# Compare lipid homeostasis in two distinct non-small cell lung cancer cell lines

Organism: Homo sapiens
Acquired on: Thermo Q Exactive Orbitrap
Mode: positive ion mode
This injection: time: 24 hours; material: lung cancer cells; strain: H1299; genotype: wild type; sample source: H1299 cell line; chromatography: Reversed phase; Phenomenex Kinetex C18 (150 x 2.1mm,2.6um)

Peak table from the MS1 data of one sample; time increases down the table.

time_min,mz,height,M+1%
12.21,872.5740,1.1e6,62
12.21,870.5675,7.2e5,85
12.21,869.5646,5.9e5,-
12.22,859.5308,6.5e5,37
12.22,877.5904,3.6e5,-
12.24,788.5883,4.7e5,47
12.24,736.4913,4.3e5,49
12.24,815.5537,5.5e5,-
12.24,642.5445,4.6e5,55
12.24,789.4704,3.7e5,77
12.25,701.5990,3.1e6,41
12.25,695.5792,2.2e6,63
12.25,790.2477,1.9e6,64
12.25,705.6124,4.1e5,-
12.25,627.3618,3.5e5,47
12.26,814.5503,3.3e5,-
12.27,693.5729,1.1e6,56
12.27,672.2851,4.8e5,-
12.28,768.5477,2.2e6,-
12.28,784.5096,1.4e6,48
12.28,671.2814,5.7e5,-
12.28,784.6013,5.4e5,-
12.28,595.4888,4.9e5,-
12.28,787.5184,4.1e5,47
12.28,666.2647,3.9e5,-
12.28,623.5353,3.4e5,44
12.29,770.5544,2.9e6,-
12.29,667.5617,2.7e6,43
12.29,769.5511,1.8e6,-
12.29,779.5846,1.7e6,53
12.29,657.2348,1.5e6,29
12.29,715.5822,1.0e6,41
12.29,663.2548,6.4e5,24
12.29,674.2917,6.1e5,-
12.29,783.5979,5.9e5,-
12.29,787.6113,5.6e5,64
12.29,669.2748,4.1e5,39
12.30,771.5579,2.8e6,-
12.30,852.5535,8.3e5,56
12.30,1263.8306,6.3e5,72
12.30,786.6081,5.3e5,-
12.30,960.5325,5.3e5,127
12.30,680.3118,4.3e5,42
12.30,738.6465,4.1e5,-
12.31,513.5369,8.9e5,41
12.31,785.6050,5.6e5,-
12.31,784.6198,4.2e5,72
12.31,755.5538,4.1e5,-
12.31,594.4855,1.3e6,-
12.31,692.5937,9.0e5,-
12.31,531.5474,5.7e5,35
12.31,855.5631,5.6e5,67
12.31,780.6063,4.7e5,66
12.31,674.5830,4.6e5,-
12.31,795.5948,3.0e5,-
12.32,876.6080,1.1e6,-
12.32,628.6181,8.7e5,-
12.32,936.6267,4.5e5,-
12.32,767.5943,4.2e5,54
12.32,885.5471,4.0e5,52
12.32,765.5869,3.2e5,-
12.33,613.5679,1.9e6,-
12.33,793.5880,8.8e5,-
12.33,632.6318,6.2e5,55
12.33,882.6274,5.9e5,62
12.33,692.5762,5.4e5,-
12.33,786.6262,3.7e5,42
12.33,888.6168,3.6e5,-
12.34,759.6349,3.1e6,39
12.34,622.5979,2.7e6,37
12.34,612.5645,2.3e6,-
12.34,878.6147,1.7e6,62
12.34,789.5747,1.7e6,58
12.34,624.6047,1.3e6,54
12.34,874.6017,1.0e6,-
12.34,786.5645,9.6e5,-
12.34,895.6412,9.3e5,-
12.34,872.5945,9.1e5,58
12.34,630.6251,8.8e5,-
12.34,626.6114,8.7e5,-
12.34,782.5513,8.2e5,65
12.34,785.5613,6.8e5,-
12.34,631.6285,6.2e5,-
12.34,899.6547,6.1e5,55
12.34,629.6216,6.0e5,-
12.34,627.6148,5.9e5,-
12.34,900.5962,3.6e5,57
12.34,674.5656,3.5e5,-
12.34,619.5598,3.4e5,-
12.35,863.5647,1.4e6,54
12.35,888.5553,1.3e6,45
12.35,788.5710,1.1e6,-
12.35,875.6050,9.3e5,-
12.35,877.6114,9.3e5,-
12.35,891.6282,8.6e5,62
12.35,889.6212,6.1e5,-
12.35,902.5776,4.4e5,74
12.36,880.5943,2.7e6,48
12.36,890.6252,9.0e5,-
12.37,884.6054,3.0e6,66
12.37,702.5555,2.8e6,-
12.37,700.5489,2.3e6,-
12.37,703.5591,2.2e6,-
12.37,704.5626,2.0e6,-
12.37,814.6037,2.0e6,53
12.37,705.5659,2.0e6,44
12.37,897.6223,1.9e6,41
12.37,778.5379,1.8e6,52
12.37,695.5323,1.8e6,65
12.37,698.5422,1.5e6,-
12.37,699.5458,1.4e6,-
12.37,787.5680,1.2e6,-
12.37,761.6418,1.1e6,36
12.37,828.5535,9.5e5,56
12.37,872.6585,5.2e5,-
12.37,755.5273,4.1e5,45
12.37,898.7455,3.9e5,62
12.37,752.5199,3.9e5,-
12.37,897.7429,3.4e5,-
12.38,844.6141,2.6e6,55
12.38,520.5085,2.0e6,39
12.38,878.6785,1.6e6,72
12.38,873.6617,1.4e6,-
12.38,896.6459,1.3e6,70
12.38,894.7320,6.6e5,81
12.38,831.5631,5.8e5,-
12.38,857.6581,5.6e5,61
12.38,906.6801,4.6e5,72
12.38,902.6658,4.0e5,73
12.38,888.7119,1.9e6,48
12.38,538.5191,9.5e5,46
12.38,850.6343,8.1e5,51
12.38,864.6803,6.0e5,53
12.38,867.6412,4.3e5,-
12.38,553.3897,3.1e5,-
12.39,880.6851,2.5e6,74
12.39,914.5753,7.0e5,60
12.39,662.5115,6.7e5,-
12.39,663.5740,4.3e5,-
12.39,662.5704,4.3e5,-
12.39,691.5006,3.2e5,-
12.40,856.6543,1.5e6,-
12.40,651.5342,1.4e6,44
12.40,931.6005,8.6e5,46
12.40,892.7254,7.5e5,68
12.40,928.5905,5.6e5,62
12.40,664.5769,5.5e5,-
12.40,728.5225,4.8e5,-
12.40,846.6208,4.3e5,-
12.40,668.5900,3.9e5,-
12.40,1026.6936,3.8e5,73
12.40,943.6411,3.6e5,-
12.41,654.5439,1.8e6,47
12.41,688.4906,9.4e5,45
12.41,665.5809,4.9e5,-
12.41,911.5650,4.4e5,-
12.42,799.5807,1.1e6,-
12.42,832.5692,5.8e5,42
12.42,698.5246,3.8e5,66
12.43,765.5746,2.5e6,73
12.43,764.5714,2.0e6,-
12.43,763.5681,1.9e6,-
12.43,769.5876,1.4e6,35
12.43,803.5936,1.1e6,72
12.43,802.5901,1.1e6,-
12.43,761.5614,1.1e6,-
12.43,760.5580,1.1e6,-
12.43,760.2007,4.5e5,67
12.43,666.5838,4.2e5,-
12.43,916.5874,3.9e5,60
12.44,757.5478,2.5e6,49
12.44,762.5641,1.6e6,-
12.44,906.6277,1.4e6,24
12.44,801.5873,1.3e6,-
12.44,923.5927,4.8e5,-
12.44,920.5824,4.8e5,-
12.44,919.5790,4.6e5,-
12.44,918.5759,4.5e5,-
12.44,931.8519,3.5e5,-
12.44,806.6034,3.1e5,-
12.45,896.5948,3.0e6,-
12.45,916.6310,2.9e6,-
12.45,915.6277,2.6e6,-
12.45,913.6210,2.0e6,-
12.45,675.5645,5.5e5,-
12.45,800.5445,3.8e5,-
12.45,921.6476,2.4e6,48
12.45,895.5913,2.1e6,-
12.45,912.6174,1.7e6,-
12.45,912.5560,1.5e6,53
12.45,974.9247,5.5e5,53
12.45,956.8643,5.0e5,-
12.45,603.2926,3.1e5,-
12.46,914.6243,2.5e6,-
12.46,909.5464,1.8e6,60
12.46,924.5959,4.9e5,-
12.47,793.5602,2.4e6,47
12.47,664.5274,2.2e6,36
12.47,667.5377,1.7e6,39
12.47,674.5612,5.4e5,-
